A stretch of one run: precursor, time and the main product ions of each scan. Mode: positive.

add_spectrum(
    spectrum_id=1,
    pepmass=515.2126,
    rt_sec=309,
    data=[
    (142.939, 442),
    (160.949, 25),
    (395.255, 999),
    (396.258, 250),
    (397.264, 54),
    (417.236, 69),
    (435.246, 133),
    (436.249, 41)
]
)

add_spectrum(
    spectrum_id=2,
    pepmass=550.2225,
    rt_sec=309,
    data=[
    (411.220, 245),
    (412.222, 79),
    (429.232, 224),
    (430.231, 85),
    (447.242, 686),
    (448.246, 240),
    (509.187, 345),
    (510.190, 70),
    (511.186, 47),
    (527.199, 999),
    (528.201, 229),
    (529.197, 71),
    (545.208, 292),
    (546.209, 68)
]
)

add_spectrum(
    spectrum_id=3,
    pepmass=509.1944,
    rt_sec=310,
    data=[
    (142.940, 55),
    (147.118, 35),
    (215.179, 25),
    (393.210, 46),
    (395.244, 26),
    (411.221, 259),
    (412.225, 46),
    (429.234, 409),
    (430.243, 77),
    (447.242, 999),
    (448.244, 296),
    (449.246, 74),
    (465.258, 38),
    (509.190, 209)
]
)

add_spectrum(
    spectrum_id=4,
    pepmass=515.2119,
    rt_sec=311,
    data=[
    (142.939, 535),
    (144.934, 36),
    (160.948, 26),
    (162.112, 52),
    (395.256, 999),
    (396.261, 333),
    (397.262, 51),
    (417.240, 67),
    (418.236, 30),
    (435.246, 137),
    (436.253, 54),
    (515.206, 33)
]
)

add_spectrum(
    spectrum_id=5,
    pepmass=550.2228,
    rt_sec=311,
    data=[
    (411.219, 252),
    (412.223, 92),
    (429.231, 309),
    (430.238, 70),
    (447.242, 888),
    (448.245, 228),
    (465.252, 39),
    (509.189, 342),
    (510.190, 117),
    (527.198, 999),
    (528.201, 282),
    (529.196, 96),
    (545.210, 368),
    (546.211, 85)
]
)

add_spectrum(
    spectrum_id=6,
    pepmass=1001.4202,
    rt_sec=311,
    data=[
    (191.091, 48),
    (355.263, 71),
    (395.256, 120),
    (622.024, 65),
    (629.008, 46),
    (629.138, 999),
    (630.142, 216),
    (631.136, 151),
    (635.153, 91),
    (637.120, 50),
    (647.150, 140),
    (823.055, 45),
    (921.452, 61),
    (1001.408, 308)
]
)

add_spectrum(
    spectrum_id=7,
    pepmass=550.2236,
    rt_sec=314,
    data=[
    (395.225, 667),
    (411.222, 365),
    (413.236, 999),
    (429.231, 467),
    (430.234, 256),
    (431.250, 429),
    (447.243, 629),
    (449.256, 271),
    (493.195, 527),
    (509.186, 264),
    (511.204, 537),
    (527.200, 746),
    (528.202, 256),
    (529.213, 507)
]
)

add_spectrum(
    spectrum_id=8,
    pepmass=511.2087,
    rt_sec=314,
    data=[
    (107.085, 102),
    (142.938, 231),
    (267.093, 116),
    (299.130, 100),
    (395.226, 794),
    (396.229, 192),
    (413.234, 999),
    (414.236, 290),
    (429.237, 184),
    (431.245, 489),
    (447.251, 153),
    (449.258, 254),
    (493.191, 181),
    (511.204, 350)
]
)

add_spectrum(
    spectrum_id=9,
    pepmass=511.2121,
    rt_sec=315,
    data=[
    (136.924, 75),
    (142.940, 199),
    (395.229, 467),
    (396.230, 135),
    (411.221, 77),
    (413.235, 999),
    (414.242, 181),
    (429.229, 89),
    (431.247, 488),
    (432.252, 93),
    (447.239, 79),
    (449.264, 152),
    (493.193, 122),
    (494.196, 98)
]
)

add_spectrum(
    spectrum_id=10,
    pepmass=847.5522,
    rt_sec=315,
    data=[
    (195.138, 44),
    (321.263, 142),
    (339.266, 81),
    (355.263, 46),
    (357.277, 999),
    (358.282, 212),
    (373.274, 120),
    (375.287, 46),
    (709.424, 42),
    (739.092, 39)
]
)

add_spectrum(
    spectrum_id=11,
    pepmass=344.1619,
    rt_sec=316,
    data=[
    (106.066, 43),
    (126.091, 52),
    (166.086, 999),
    (167.094, 112),
    (180.100, 44),
    (274.072, 62),
    (284.087, 42),
    (290.068, 50),
    (291.073, 65),
    (292.081, 85),
    (308.077, 47),
    (309.087, 84)
]
)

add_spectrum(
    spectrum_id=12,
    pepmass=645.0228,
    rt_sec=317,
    data=[
    (166.088, 44),
    (174.089, 33),
    (192.100, 34),
    (218.115, 54),
    (234.112, 492),
    (235.111, 29),
    (291.169, 43),
    (343.166, 38),
    (359.197, 999),
    (360.206, 81),
    (399.200, 37),
    (524.273, 46),
    (591.314, 73),
    (603.261, 32)
]
)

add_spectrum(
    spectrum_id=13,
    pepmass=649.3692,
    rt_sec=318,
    data=[
    (192.103, 91),
    (218.118, 67),
    (234.112, 999),
    (235.117, 126),
    (236.128, 95),
    (343.166, 69),
    (359.196, 228),
    (360.198, 54),
    (361.202, 23),
    (399.186, 55),
    (506.269, 23)
]
)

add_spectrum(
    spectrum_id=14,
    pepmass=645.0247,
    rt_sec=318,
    data=[
    (90.975, 79),
    (124.080, 46),
    (166.083, 39),
    (192.103, 98),
    (217.110, 43),
    (234.111, 999),
    (235.112, 42),
    (236.128, 101),
    (315.168, 73),
    (343.170, 55),
    (359.196, 364),
    (399.194, 98),
    (445.276, 41)
]
)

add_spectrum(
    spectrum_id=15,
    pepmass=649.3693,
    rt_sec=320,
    data=[
    (166.086, 52),
    (192.101, 76),
    (193.109, 33),
    (216.101, 40),
    (218.116, 41),
    (234.113, 999),
    (235.115, 109),
    (236.128, 114),
    (343.166, 85),
    (359.197, 207),
    (360.201, 53),
    (381.180, 64),
    (399.185, 48),
    (506.264, 36)
]
)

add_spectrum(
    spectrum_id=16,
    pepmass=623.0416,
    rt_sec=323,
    data=[
    (289.943, 48),
    (331.956, 57),
    (351.963, 78),
    (393.971, 157),
    (413.976, 85),
    (415.973, 133),
    (455.983, 140),
    (475.995, 95),
    (477.990, 321),
    (478.991, 44),
    (540.006, 999),
    (541.010, 85),
    (558.017, 296),
    (559.026, 40)
]
)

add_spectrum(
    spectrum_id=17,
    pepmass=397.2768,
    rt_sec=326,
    data=[
    (100.974, 436),
    (107.085, 999),
    (135.119, 422),
    (161.133, 510),
    (357.278, 382),
    (393.969, 537),
    (395.222, 537)
]
)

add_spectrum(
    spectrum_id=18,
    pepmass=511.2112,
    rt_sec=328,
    data=[
    (133.100, 63),
    (135.116, 99),
    (175.148, 61),
    (357.279, 60),
    (395.226, 823),
    (396.228, 151),
    (411.218, 66),
    (413.236, 999),
    (414.239, 343),
    (431.245, 526),
    (432.247, 197),
    (449.254, 99),
    (493.195, 352),
    (494.198, 150)
]
)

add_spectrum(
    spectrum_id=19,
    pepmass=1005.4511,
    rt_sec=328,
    data=[
    (262.887, 61),
    (357.280, 94),
    (358.281, 32),
    (397.271, 41),
    (398.280, 27),
    (631.048, 23),
    (631.153, 999),
    (632.157, 333),
    (633.151, 132),
    (635.144, 29),
    (637.174, 74),
    (649.162, 38),
    (650.161, 25)
]
)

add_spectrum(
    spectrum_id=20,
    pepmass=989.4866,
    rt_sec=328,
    data=[
    (142.938, 65),
    (397.271, 113),
    (517.222, 999),
    (518.225, 311),
    (519.227, 65),
    (535.231, 258),
    (793.534, 67),
    (886.495, 57),
    (887.492, 162),
    (888.502, 59),
    (889.495, 61),
    (909.514, 338),
    (910.506, 163),
    (911.513, 100)
]
)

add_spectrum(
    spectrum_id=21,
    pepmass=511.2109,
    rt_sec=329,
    data=[
    (95.086, 83),
    (107.084, 111),
    (357.284, 57),
    (395.225, 880),
    (396.228, 212),
    (413.238, 999),
    (414.239, 444),
    (415.247, 60),
    (431.250, 350),
    (432.245, 86),
    (449.261, 101),
    (493.195, 369),
    (494.193, 119),
    (511.205, 480)
]
)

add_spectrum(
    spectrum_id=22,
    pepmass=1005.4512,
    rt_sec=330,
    data=[
    (262.888, 62),
    (357.277, 65),
    (358.280, 29),
    (397.275, 38),
    (533.344, 33),
    (631.152, 999),
    (632.154, 321),
    (633.151, 136),
    (634.137, 35),
    (635.139, 23),
    (637.163, 56),
    (649.163, 56)
]
)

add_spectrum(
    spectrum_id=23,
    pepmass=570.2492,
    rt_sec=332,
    data=[
    (142.939, 131),
    (164.922, 807),
    (395.224, 279),
    (411.197, 171),
    (413.238, 417),
    (431.246, 229),
    (493.198, 170),
    (511.206, 276),
    (515.176, 256),
    (529.212, 541),
    (533.183, 281),
    (547.222, 130),
    (551.197, 999),
    (552.198, 289)
]
)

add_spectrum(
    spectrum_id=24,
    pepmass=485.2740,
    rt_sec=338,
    data=[
    (85.028, 72),
    (124.075, 54),
    (162.113, 999),
    (163.116, 101),
    (259.118, 44),
    (426.194, 125),
    (482.366, 40)
]
)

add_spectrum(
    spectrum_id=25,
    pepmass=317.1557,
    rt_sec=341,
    data=[
    (121.089, 32),
    (124.076, 82),
    (125.077, 28),
    (138.090, 54),
    (180.102, 999),
    (181.105, 73),
    (204.033, 165),
    (206.047, 153),
    (211.075, 28),
    (222.047, 167),
    (224.061, 111),
    (240.054, 217),
    (241.062, 46),
    (242.069, 71)
]
)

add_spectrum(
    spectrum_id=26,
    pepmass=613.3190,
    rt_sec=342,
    data=[
    (180.101, 152),
    (202.086, 150),
    (303.168, 116),
    (313.153, 999),
    (314.154, 208),
    (315.169, 253),
    (325.152, 733),
    (326.155, 168),
    (327.171, 113),
    (508.208, 60),
    (509.211, 75),
    (521.012, 61),
    (591.321, 58),
    (594.005, 50)
]
)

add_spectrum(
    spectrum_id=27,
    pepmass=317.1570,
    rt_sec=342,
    data=[
    (120.082, 39),
    (124.077, 156),
    (125.080, 30),
    (138.091, 57),
    (180.102, 999),
    (181.107, 63),
    (204.033, 117),
    (206.050, 95),
    (222.043, 168),
    (224.060, 74),
    (240.056, 154),
    (242.072, 54),
    (258.068, 41),
    (303.173, 48)
]
)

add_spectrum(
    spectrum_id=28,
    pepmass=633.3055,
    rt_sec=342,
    data=[
    (180.101, 215),
    (329.120, 400),
    (347.129, 888),
    (348.134, 117),
    (349.143, 151),
    (365.138, 826),
    (366.138, 119),
    (367.151, 130),
    (452.188, 119),
    (454.190, 121),
    (506.200, 173),
    (508.212, 410),
    (509.214, 184),
    (631.279, 999)
]
)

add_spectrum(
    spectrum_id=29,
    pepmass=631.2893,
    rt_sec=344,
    data=[
    (180.103, 144),
    (329.118, 562),
    (347.128, 907),
    (348.131, 165),
    (359.131, 96),
    (365.138, 956),
    (366.142, 153),
    (377.139, 102),
    (401.138, 101),
    (452.188, 271),
    (506.202, 211),
    (508.213, 369),
    (509.213, 157),
    (631.280, 999)
]
)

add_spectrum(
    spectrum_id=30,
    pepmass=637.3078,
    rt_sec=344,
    data=[
    (180.103, 66),
    (224.066, 332),
    (313.152, 228),
    (335.135, 999),
    (336.136, 190),
    (347.137, 338),
    (387.126, 189),
    (388.140, 116),
    (492.215, 129),
    (510.215, 94),
    (512.217, 118),
    (513.219, 132),
    (617.290, 253),
    (618.298, 118)
]
)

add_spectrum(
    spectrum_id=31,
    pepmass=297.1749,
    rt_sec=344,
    data=[
    (110.059, 138),
    (120.080, 111),
    (124.074, 148),
    (125.082, 315),
    (126.091, 408),
    (131.073, 783),
    (136.075, 133),
    (154.076, 815),
    (166.086, 999),
    (179.092, 174),
    (180.102, 512),
    (181.106, 92),
    (271.143, 141),
    (285.160, 90)
]
)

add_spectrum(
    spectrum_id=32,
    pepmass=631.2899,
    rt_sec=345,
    data=[
    (180.103, 234),
    (303.171, 119),
    (329.116, 524),
    (347.126, 999),
    (348.135, 168),
    (365.138, 849),
    (366.143, 219),
    (377.145, 101),
    (452.189, 235),
    (453.190, 93),
    (506.196, 264),
    (508.213, 671),
    (509.218, 182),
    (524.207, 112)
]
)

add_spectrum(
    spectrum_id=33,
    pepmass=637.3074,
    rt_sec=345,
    data=[
    (224.065, 119),
    (225.069, 62),
    (313.157, 73),
    (335.136, 999),
    (336.137, 101),
    (347.133, 324),
    (348.134, 63),
    (387.126, 115),
    (388.143, 67),
    (511.222, 88),
    (512.215, 178),
    (513.212, 92),
    (617.288, 122),
    (634.291, 74)
]
)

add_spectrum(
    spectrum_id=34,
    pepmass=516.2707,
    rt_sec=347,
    data=[
    (413.247, 30),
    (429.230, 256),
    (430.240, 51),
    (431.238, 20),
    (433.229, 23),
    (445.240, 21),
    (447.244, 354),
    (448.242, 70),
    (449.251, 26),
    (451.236, 24),
    (465.253, 999),
    (466.254, 217),
    (467.256, 45),
    (493.251, 86)
]
)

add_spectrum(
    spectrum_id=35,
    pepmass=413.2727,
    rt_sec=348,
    data=[
    (81.071, 180),
    (114.091, 265),
    (126.128, 195),
    (147.116, 257),
    (159.118, 169),
    (161.131, 314),
    (173.131, 157),
    (185.134, 164),
    (253.196, 731),
    (255.211, 523),
    (271.206, 999),
    (396.330, 778),
    (397.327, 231),
    (398.339, 193)
]
)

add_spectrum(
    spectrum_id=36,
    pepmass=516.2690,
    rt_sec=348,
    data=[
    (346.843, 54),
    (408.853, 49),
    (417.111, 44),
    (429.234, 270),
    (430.229, 60),
    (434.041, 44),
    (447.245, 354),
    (448.247, 116),
    (465.251, 999),
    (466.257, 310),
    (475.234, 91),
    (491.315, 57),
    (497.324, 50)
]
)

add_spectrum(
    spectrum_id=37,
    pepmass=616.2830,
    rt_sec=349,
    data=[
    (136.922, 235),
    (154.933, 261),
    (195.957, 223),
    (201.165, 146),
    (313.148, 206),
    (395.223, 453),
    (396.229, 153),
    (413.236, 746),
    (414.236, 257),
    (431.247, 624),
    (475.996, 127),
    (493.193, 999),
    (511.200, 463),
    (540.003, 297)
]
)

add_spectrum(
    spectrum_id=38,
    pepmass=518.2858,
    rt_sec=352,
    data=[
    (121.099, 63),
    (395.222, 79),
    (396.224, 97),
    (413.235, 845),
    (414.236, 182),
    (415.248, 60),
    (429.223, 99),
    (431.247, 999),
    (432.249, 166),
    (433.257, 103),
    (447.245, 127),
    (449.256, 500),
    (450.257, 188),
    (465.252, 99)
]
)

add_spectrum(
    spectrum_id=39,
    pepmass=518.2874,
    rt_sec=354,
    data=[
    (395.225, 263),
    (396.230, 74),
    (413.235, 766),
    (414.240, 244),
    (429.225, 75),
    (431.248, 957),
    (432.251, 365),
    (449.259, 999),
    (450.258, 270),
    (467.266, 545),
    (468.273, 190),
    (477.257, 79),
    (495.264, 168),
    (496.273, 59)
]
)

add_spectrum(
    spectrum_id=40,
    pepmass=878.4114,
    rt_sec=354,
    data=[
    (308.126, 999),
    (309.129, 210),
    (310.138, 100),
    (311.142, 27),
    (326.137, 103),
    (593.266, 25),
    (594.264, 24)
]
)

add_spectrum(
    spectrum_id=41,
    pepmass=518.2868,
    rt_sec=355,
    data=[
    (395.224, 168),
    (396.233, 61),
    (413.237, 692),
    (414.239, 147),
    (431.248, 999),
    (432.249, 281),
    (447.243, 64),
    (449.257, 806),
    (450.259, 199),
    (467.268, 461),
    (468.268, 111),
    (469.278, 58),
    (477.253, 55),
    (495.262, 86)
]
)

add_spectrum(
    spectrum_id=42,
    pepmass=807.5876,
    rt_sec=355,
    data=[
    (203.012, 48),
    (357.273, 53),
    (394.326, 51),
    (413.268, 999),
    (414.267, 580),
    (415.281, 904),
    (416.283, 295),
    (417.281, 51),
    (431.251, 63),
    (437.265, 115),
    (584.979, 50)
]
)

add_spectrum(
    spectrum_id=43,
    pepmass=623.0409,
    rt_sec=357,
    data=[
    (269.940, 52),
    (331.951, 91),
    (351.961, 70),
    (393.968, 157),
    (413.267, 73),
    (413.978, 89),
    (415.974, 117),
    (455.989, 165),
    (457.987, 69),
    (475.996, 135),
    (477.990, 380),
    (540.007, 999),
    (541.006, 108),
    (558.014, 321)
]
)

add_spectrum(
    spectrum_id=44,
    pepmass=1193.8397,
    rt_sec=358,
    data=[
    (413.267, 999),
    (414.268, 210),
    (415.269, 35),
    (431.276, 32),
    (605.395, 41),
    (605.893, 21),
    (803.542, 868),
    (804.546, 502),
    (805.546, 140),
    (806.558, 32)
]
)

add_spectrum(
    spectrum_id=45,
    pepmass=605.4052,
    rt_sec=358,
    data=[
    (309.256, 130),
    (337.254, 45),
    (355.261, 329),
    (373.274, 350),
    (374.277, 67),
    (391.286, 138),
    (392.248, 57),
    (392.750, 70),
    (401.252, 371),
    (401.753, 286),
    (402.253, 82),
    (410.257, 999),
    (410.759, 508),
    (411.260, 87)
]
)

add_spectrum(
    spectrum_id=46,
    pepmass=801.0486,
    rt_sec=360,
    data=[
    (391.285, 31),
    (413.266, 999),
    (414.270, 204),
    (415.277, 28),
    (431.282, 31),
    (605.395, 42)
]
)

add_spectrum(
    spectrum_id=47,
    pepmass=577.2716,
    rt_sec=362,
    data=[
    (136.921, 54),
    (349.060, 52),
    (397.241, 331),
    (415.250, 579),
    (416.254, 159),
    (433.264, 329),
    (434.264, 59),
    (495.208, 767),
    (496.210, 259),
    (497.207, 51),
    (513.218, 999),
    (514.219, 269),
    (515.219, 65),
    (531.233, 96)
]
)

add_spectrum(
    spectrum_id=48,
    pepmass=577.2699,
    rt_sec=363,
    data=[
    (149.131, 85),
    (397.241, 360),
    (398.244, 125),
    (415.252, 632),
    (416.254, 184),
    (431.136, 69),
    (433.264, 458),
    (434.268, 95),
    (495.208, 671),
    (496.208, 313),
    (497.210, 85),
    (513.217, 999),
    (514.218, 249),
    (515.219, 99)
]
)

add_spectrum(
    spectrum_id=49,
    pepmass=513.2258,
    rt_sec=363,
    data=[
    (309.085, 47),
    (338.144, 50),
    (388.722, 55),
    (411.254, 86),
    (427.215, 564),
    (428.220, 155),
    (433.226, 109),
    (445.227, 999),
    (446.229, 291),
    (447.232, 73),
    (447.270, 71),
    (448.236, 64),
    (463.234, 231),
    (495.207, 64)
]
)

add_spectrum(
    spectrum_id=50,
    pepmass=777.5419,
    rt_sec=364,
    data=[
    (325.252, 182),
    (326.256, 52),
    (335.238, 21),
    (353.247, 116),
    (354.250, 29),
    (371.258, 999),
    (372.262, 269),
    (373.267, 42),
    (389.269, 221),
    (390.271, 77)
]
)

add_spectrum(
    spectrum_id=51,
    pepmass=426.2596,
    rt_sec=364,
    data=[
    (285.242, 179),
    (325.254, 772),
    (335.235, 249),
    (336.235, 158),
    (353.246, 490),
    (354.255, 128),
    (371.257, 330),
    (399.745, 123),
    (408.242, 999),
    (408.742, 512),
    (409.246, 161),
    (417.246, 635),
    (417.747, 269),
    (418.256, 167)
]
)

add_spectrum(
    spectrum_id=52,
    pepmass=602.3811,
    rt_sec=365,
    data=[
    (371.255, 84),
    (372.258, 38),
    (408.241, 190),
    (408.745, 77),
    (409.241, 34),
    (411.250, 27),
    (417.249, 168),
    (417.746, 135),
    (426.253, 999),
    (426.752, 379),
    (427.255, 99),
    (427.754, 34),
    (445.224, 32),
    (602.372, 105)
]
)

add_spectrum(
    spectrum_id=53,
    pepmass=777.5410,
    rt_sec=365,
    data=[
    (325.253, 194),
    (326.259, 63),
    (353.248, 86),
    (354.254, 35),
    (371.258, 999),
    (372.261, 272),
    (373.264, 66),
    (389.269, 255),
    (390.270, 65),
    (437.196, 26)
]
)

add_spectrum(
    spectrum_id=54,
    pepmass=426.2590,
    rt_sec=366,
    data=[
    (123.044, 243),
    (325.200, 257),
    (325.254, 999),
    (353.254, 381),
    (355.258, 406),
    (371.260, 596),
    (400.248, 284),
    (408.242, 805),
    (408.742, 527),
    (417.254, 402),
    (417.747, 423),
    (418.253, 246)
]
)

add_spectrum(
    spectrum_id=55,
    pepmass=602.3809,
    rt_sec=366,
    data=[
    (371.264, 106),
    (408.251, 71),
    (408.740, 119),
    (409.246, 53),
    (411.246, 60),
    (417.244, 148),
    (417.754, 123),
    (426.253, 999),
    (426.752, 615),
    (427.252, 207),
    (446.220, 41),
    (535.196, 59),
    (599.262, 64),
    (602.376, 144)
]
)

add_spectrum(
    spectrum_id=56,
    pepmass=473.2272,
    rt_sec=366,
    data=[
    (409.199, 45),
    (411.211, 62),
    (411.248, 90),
    (427.216, 548),
    (428.217, 158),
    (429.232, 88),
    (433.231, 114),
    (436.220, 86),
    (445.226, 999),
    (446.228, 347),
    (447.235, 127),
    (463.237, 204),
    (464.239, 97),
    (471.268, 43)
]
)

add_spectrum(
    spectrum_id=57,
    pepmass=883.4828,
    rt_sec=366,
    data=[
    (142.939, 44),
    (411.247, 94),
    (433.233, 45),
    (437.197, 40),
    (491.190, 59),
    (501.224, 53),
    (525.182, 371),
    (526.186, 144),
    (527.207, 63),
    (543.194, 999),
    (544.199, 210),
    (545.198, 127),
    (756.398, 61),
    (837.471, 44)
]
)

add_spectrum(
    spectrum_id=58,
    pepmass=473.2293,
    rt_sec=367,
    data=[
    (165.091, 53),
    (409.204, 54),
    (411.229, 80),
    (412.255, 82),
    (413.266, 84),
    (427.215, 569),
    (428.223, 112),
    (429.229, 173),
    (433.235, 53),
    (445.224, 999),
    (446.229, 313),
    (447.241, 160),
    (463.241, 92),
    (471.277, 72)
]
)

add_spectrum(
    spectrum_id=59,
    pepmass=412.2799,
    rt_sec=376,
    data=[
    (135.117, 58),
    (147.114, 39),
    (161.133, 35),
    (175.148, 56),
    (195.139, 48),
    (211.152, 36),
    (221.152, 43),
    (243.211, 36),
    (275.199, 49),
    (339.267, 36),
    (357.279, 999),
    (358.284, 274),
    (359.288, 40),
    (395.226, 67)
]
)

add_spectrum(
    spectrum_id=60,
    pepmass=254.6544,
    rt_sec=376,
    data=[
    (81.071, 238),
    (93.069, 276),
    (107.085, 355),
    (109.101, 192),
    (119.085, 201),
    (147.117, 194),
    (170.077, 315),
    (184.093, 237),
    (191.101, 260),
    (197.099, 338),
    (216.126, 295),
    (225.133, 999),
    (234.139, 257),
    (253.111, 212)
]
)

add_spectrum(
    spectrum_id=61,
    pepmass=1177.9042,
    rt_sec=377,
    data=[
    (339.269, 26),
    (357.279, 913),
    (358.283, 232),
    (359.286, 30),
    (375.290, 457),
    (376.293, 107),
    (393.300, 68),
    (394.303, 22),
    (767.584, 122),
    (768.587, 47),
    (785.593, 999),
    (786.596, 520),
    (787.600, 144),
    (788.601, 26)
]
)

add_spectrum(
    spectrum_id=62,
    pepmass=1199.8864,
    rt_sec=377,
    data=[
    (415.282, 657),
    (416.285, 164),
    (417.288, 28),
    (433.293, 100),
    (434.296, 24),
    (608.421, 26),
    (608.922, 22),
    (807.575, 999),
    (808.579, 526),
    (809.580, 146),
    (810.583, 26)
]
)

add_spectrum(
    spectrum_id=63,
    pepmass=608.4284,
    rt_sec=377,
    data=[
    (339.267, 33),
    (357.279, 999),
    (358.283, 287),
    (359.284, 42),
    (403.267, 50),
    (412.274, 97),
    (412.776, 65),
    (421.276, 64),
    (431.243, 55),
    (449.255, 67),
    (450.261, 30),
    (467.271, 29),
    (599.413, 48),
    (599.917, 43)
]
)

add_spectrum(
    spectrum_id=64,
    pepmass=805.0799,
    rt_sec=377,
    data=[
    (357.280, 36),
    (415.282, 999),
    (416.285, 214),
    (417.288, 27),
    (433.293, 164),
    (434.295, 30),
    (608.419, 219),
    (608.920, 171),
    (609.423, 67),
    (609.924, 22)
]
)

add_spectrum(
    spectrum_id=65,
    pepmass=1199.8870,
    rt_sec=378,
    data=[
    (415.282, 865),
    (416.287, 214),
    (417.288, 24),
    (433.293, 129),
    (434.294, 30),
    (807.576, 999),
    (808.578, 517),
    (809.582, 133),
    (810.587, 31)
]
)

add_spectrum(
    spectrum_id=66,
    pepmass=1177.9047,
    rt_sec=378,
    data=[
    (357.279, 951),
    (358.282, 253),
    (359.285, 43),
    (375.290, 435),
    (376.293, 119),
    (377.295, 35),
    (393.300, 77),
    (767.579, 111),
    (768.585, 60),
    (769.587, 24),
    (785.593, 999),
    (786.597, 478),
    (787.600, 144),
    (788.606, 32)
]
)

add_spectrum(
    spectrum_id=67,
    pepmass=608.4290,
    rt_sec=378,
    data=[
    (339.267, 55),
    (357.279, 999),
    (358.282, 258),
    (359.284, 35),
    (394.265, 30),
    (403.268, 45),
    (403.769, 30),
    (412.273, 87),
    (412.774, 33),
    (421.273, 35),
    (431.244, 43),
    (449.259, 75),
    (467.271, 41),
    (599.410, 39)
]
)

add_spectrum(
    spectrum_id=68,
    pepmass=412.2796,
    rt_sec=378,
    data=[
    (119.084, 40),
    (121.102, 61),
    (147.116, 75),
    (161.131, 52),
    (175.148, 46),
    (215.179, 69),
    (221.152, 56),
    (243.215, 53),
    (247.169, 82),
    (339.269, 56),
    (357.279, 999),
    (358.282, 272),
    (395.224, 66),
    (397.312, 63)
]
)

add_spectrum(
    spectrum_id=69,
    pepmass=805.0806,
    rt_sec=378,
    data=[
    (413.265, 186),
    (414.269, 57),
    (415.282, 999),
    (416.286, 204),
    (433.292, 191),
    (434.294, 33),
    (608.419, 148),
    (608.920, 112),
    (609.424, 47)
]
)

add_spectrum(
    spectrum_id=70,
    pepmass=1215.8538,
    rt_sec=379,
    data=[
    (357.287, 25),
    (415.282, 28),
    (820.522, 42),
    (821.527, 200),
    (822.527, 143),
    (823.539, 999),
    (824.051, 46),
    (824.220, 20),
    (824.542, 433),
    (825.545, 168),
    (826.538, 37),
    (827.546, 77),
    (829.551, 100)
]
)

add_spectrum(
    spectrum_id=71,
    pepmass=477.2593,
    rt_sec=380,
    data=[
    (411.222, 100),
    (412.227, 42),
    (417.237, 61),
    (429.228, 625),
    (430.238, 182),
    (431.236, 101),
    (435.248, 473),
    (436.245, 77),
    (447.242, 999),
    (448.244, 306),
    (449.244, 117),
    (465.253, 201),
    (466.260, 60),
    (467.265, 55)
]
)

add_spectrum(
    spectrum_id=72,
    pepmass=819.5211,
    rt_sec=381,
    data=[
    (413.267, 36),
    (427.142, 26),
    (429.230, 212),
    (430.242, 29),
    (435.246, 63),
    (447.240, 415),
    (448.245, 112),
    (465.254, 122),
    (466.254, 70),
    (467.251, 39),
    (608.878, 23),
    (624.362, 88),
    (626.379, 35),
    (819.511, 999)
]
)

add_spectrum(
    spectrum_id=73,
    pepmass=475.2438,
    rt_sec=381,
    data=[
    (80.949, 77),
    (411.227, 159),
    (412.225, 78),
    (414.265, 110),
    (429.231, 638),
    (430.230, 195),
    (431.242, 124),
    (435.245, 107),
    (436.256, 123),
    (447.242, 999),
    (448.246, 514),
    (465.250, 346),
    (466.261, 117),
    (473.320, 618)
]
)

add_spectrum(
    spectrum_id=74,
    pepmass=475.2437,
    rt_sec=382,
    data=[
    (80.948, 113),
    (165.089, 100),
    (413.261, 159),
    (417.230, 86),
    (429.232, 587),
    (430.236, 170),
    (437.246, 107),
    (438.741, 137),
    (447.239, 999),
    (448.244, 337),
    (449.241, 92),
    (465.251, 268),
    (466.254, 137),
    (473.322, 588)
]
)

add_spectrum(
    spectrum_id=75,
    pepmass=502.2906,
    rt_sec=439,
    data=[
    (397.244, 243),
    (398.244, 69),
    (415.252, 521),
    (416.256, 160),
    (417.256, 30),
    (433.262, 734),
    (434.266, 201),
    (435.267, 45),
    (451.273, 999),
    (452.279, 268),
    (453.277, 52),
    (469.283, 26),
    (499.337, 25)
]
)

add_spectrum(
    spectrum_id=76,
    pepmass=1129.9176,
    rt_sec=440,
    data=[
    (341.284, 73),
    (359.295, 999),
    (360.298, 250),
    (361.301, 29),
    (735.593, 48),
    (736.599, 34),
    (753.603, 101),
    (754.607, 44)
]
)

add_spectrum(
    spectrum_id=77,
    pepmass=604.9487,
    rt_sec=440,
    data=[
    (135.113, 85),
    (149.132, 98),
    (151.151, 68),
    (163.148, 97),
    (195.140, 84),
    (249.185, 110),
    (341.274, 72),
    (357.277, 260),
    (358.289, 93),
    (359.294, 999),
    (360.297, 508),
    (415.255, 146),
    (433.265, 173),
    (451.275, 113)
]
)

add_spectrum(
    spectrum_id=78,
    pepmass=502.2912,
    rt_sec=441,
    data=[
    (289.162, 20),
    (321.277, 23),
    (397.243, 266),
    (398.247, 50),
    (415.253, 705),
    (416.254, 200),
    (417.259, 30),
    (433.264, 883),
    (434.264, 238),
    (435.271, 21),
    (437.263, 26),
    (451.273, 999),
    (452.278, 218),
    (453.271, 35)
]
)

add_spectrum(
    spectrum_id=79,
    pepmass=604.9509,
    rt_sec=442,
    data=[
    (149.134, 111),
    (195.137, 142),
    (196.140, 121),
    (223.168, 122),
    (249.187, 105),
    (263.196, 100),
    (341.284, 130),
    (359.297, 999),
    (360.297, 371),
    (415.256, 134),
    (433.271, 223),
    (451.275, 173)
]
)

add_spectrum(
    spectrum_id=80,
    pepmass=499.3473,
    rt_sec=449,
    data=[
    (167.944, 32),
    (335.258, 32),
    (413.236, 525),
    (414.235, 127),
    (431.185, 34),
    (431.246, 701),
    (432.246, 142),
    (449.256, 999),
    (450.262, 355),
    (451.276, 29),
    (472.292, 29),
    (481.329, 100),
    (482.332, 41),
    (499.340, 283)
]
)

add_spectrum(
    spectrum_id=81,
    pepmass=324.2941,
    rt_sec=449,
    data=[
    (62.060, 176),
    (67.054, 688),
    (79.054, 296),
    (81.070, 999),
    (91.056, 227),
    (93.070, 225),
    (95.085, 946),
    (98.059, 158),
    (105.068, 174),
    (107.085, 152),
    (109.101, 312),
    (119.086, 175),
    (121.101, 170),
    (306.279, 481)
]
)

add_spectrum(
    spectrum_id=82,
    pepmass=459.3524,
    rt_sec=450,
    data=[
    (93.070, 35),
    (123.080, 31),
    (137.096, 95),
    (165.091, 999),
    (166.093, 128),
    (189.165, 46),
    (192.106, 34),
    (205.120, 70),
    (339.217, 81),
    (413.236, 131),
    (414.238, 49),
    (431.248, 107),
    (449.254, 310),
    (450.263, 52)
]
)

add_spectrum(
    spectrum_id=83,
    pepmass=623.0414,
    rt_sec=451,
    data=[
    (323.255, 999),
    (324.258, 240),
    (341.253, 36),
    (359.262, 38),
    (393.971, 89),
    (413.976, 66),
    (415.974, 37),
    (455.982, 64),
    (475.991, 92),
    (477.988, 171),
    (540.005, 489),
    (541.009, 67),
    (558.014, 102),
    (623.033, 647)
]
)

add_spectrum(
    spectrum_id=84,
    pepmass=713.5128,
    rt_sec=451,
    data=[
    (323.253, 72),
    (339.220, 500),
    (340.223, 80),
    (341.230, 92),
    (345.235, 132),
    (357.231, 999),
    (358.233, 177),
    (359.235, 58),
    (375.246, 370),
    (376.243, 99),
    (381.203, 66),
    (413.234, 86),
    (431.248, 143),
    (449.257, 458)
]
)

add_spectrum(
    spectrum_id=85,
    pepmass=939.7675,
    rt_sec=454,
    data=[
    (323.257, 65),
    (339.216, 50),
    (345.237, 131),
    (357.232, 32),
    (361.228, 33),
    (639.491, 999),
    (640.491, 456),
    (641.499, 83),
    (642.487, 46),
    (661.484, 35),
    (750.965, 33)
]
)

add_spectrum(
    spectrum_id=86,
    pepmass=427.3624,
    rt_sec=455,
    data=[
    (81.071, 49),
    (109.102, 51),
    (135.080, 39),
    (137.097, 55),
    (160.922, 40),
    (165.090, 999),
    (166.095, 92),
    (205.125, 92),
    (321.209, 171),
    (339.221, 319),
    (340.221, 116),
    (357.235, 102),
    (358.232, 44),
    (375.240, 58)
]
)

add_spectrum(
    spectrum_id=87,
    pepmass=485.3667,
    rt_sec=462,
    data=[
    (81.069, 539),
    (161.133, 999),
    (165.090, 581),
    (195.184, 553),
    (201.162, 510),
    (203.177, 531),
    (215.184, 503),
    (217.200, 560),
    (229.196, 510),
    (233.192, 482),
    (247.205, 482),
    (345.393, 517),
    (447.236, 581),
    (482.370, 949)
]
)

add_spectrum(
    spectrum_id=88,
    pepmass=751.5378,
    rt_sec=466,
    data=[
    (541.168, 29),
    (589.407, 36),
    (590.421, 999),
    (591.422, 370),
    (592.429, 126),
    (606.420, 29),
    (608.425, 208),
    (609.435, 112),
    (610.442, 61),
    (626.430, 84),
    (627.443, 34),
    (715.501, 132),
    (733.518, 38),
    (749.508, 54)
]
)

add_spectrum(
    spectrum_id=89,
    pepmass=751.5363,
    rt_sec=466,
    data=[
    (321.244, 70),
    (343.221, 39),
    (477.145, 35),
    (590.417, 999),
    (591.422, 367),
    (592.431, 126),
    (608.433, 358),
    (609.432, 232),
    (610.445, 84),
    (626.438, 38),
    (715.496, 57),
    (716.498, 85)
]
)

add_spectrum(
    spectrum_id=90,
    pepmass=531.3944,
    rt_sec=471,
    data=[
    (419.242, 999),
    (422.822, 953)
]
)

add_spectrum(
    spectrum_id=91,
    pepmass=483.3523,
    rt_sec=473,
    data=[
    (80.949, 116),
    (121.063, 57),
    (123.041, 113),
    (165.090, 66),
    (179.069, 96),
    (305.159, 102),
    (319.200, 123),
    (319.261, 136),
    (337.205, 99),
    (338.214, 71),
    (377.268, 123),
    (451.194, 59),
    (481.237, 106),
    (483.345, 999)
]
)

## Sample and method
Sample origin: Homo sapiens
MS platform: maXis
Preparation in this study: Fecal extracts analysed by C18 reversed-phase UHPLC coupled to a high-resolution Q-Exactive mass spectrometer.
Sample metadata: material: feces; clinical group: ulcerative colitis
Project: IBD Severity Part 2 Human Samples
Keywords: Human, IBD, Fecal, Serum
